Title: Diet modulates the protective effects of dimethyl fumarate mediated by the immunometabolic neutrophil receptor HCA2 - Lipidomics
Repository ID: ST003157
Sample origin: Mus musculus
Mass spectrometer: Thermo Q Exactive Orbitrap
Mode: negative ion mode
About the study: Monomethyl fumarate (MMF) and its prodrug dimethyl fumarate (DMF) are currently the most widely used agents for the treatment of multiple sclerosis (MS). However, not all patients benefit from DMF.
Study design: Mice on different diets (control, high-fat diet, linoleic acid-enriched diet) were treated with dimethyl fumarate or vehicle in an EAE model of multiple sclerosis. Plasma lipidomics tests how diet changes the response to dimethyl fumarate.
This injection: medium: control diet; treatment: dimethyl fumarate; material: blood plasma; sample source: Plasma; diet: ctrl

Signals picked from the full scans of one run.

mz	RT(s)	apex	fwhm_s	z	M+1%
1193.992	1517	4.2e4	243	-	-
352.854	1522	5.5e4	28	-	-
1066.809	1529	3.6e4	9	-	-
1277.082	1533	3.9e4	288	-	-
1154.930	1534	3.6e4	165	-	-
1003.833	1541	3.8e4	32	-	-
1250.054	1541	3.6e4	46	-	-
1204.774	1551	4.1e4	261	-	-
1122.769	1553	5.8e4	409	-	-
731.883	1561	4.4e4	73	-	-
500.785	1566	3.7e4	14	-	-
1003.833	1572	3.6e4	29	-	-
1182.961	1579	3.6e4	80	-	-
1137.928	1595	3.8e4	306	-	-
962.832	1632	5.8e4	42	-	-
1149.790	1641	3.7e4	191	-	-
935.845	1659	3.6e4	64	-	-
1272.760	1662	3.6e4	151	-	-
571.850	1666	1.3e5	9	1	16
366.869	1666	1.1e5	9	-	-
557.835	1666	1.1e5	8	-	-
585.866	1666	8.3e4	8	-	-
553.840	1666	3.9e4	8	-	-
1082.811	1682	3.7e4	20	-	-
1065.816	1701	4.8e4	537	-	-
799.871	1716	4.9e4	45	-	-
634.889	1717	5.5e4	10	-	-
566.901	1717	4.3e4	22	-	-
634.889	1743	3.7e4	49	-	-
998.822	1764	3.9e4	56	-	-
674.726	1794	3.7e4	22	-	-
799.554	1795	3.7e4	37	-	-
1030.819	1799	3.9e4	9	-	-
770.864	1803	3.6e4	51	-	-
469.781	1811	4.0e4	17	-	-
696.397	1818	3.9e4	90	-	-
1486.751	1845	3.6e4	129	-	-
657.867	1853	5.2e4	434	-	-
670.732	1853	4.3e4	18	-	-
566.901	1861	3.7e4	11	-	-
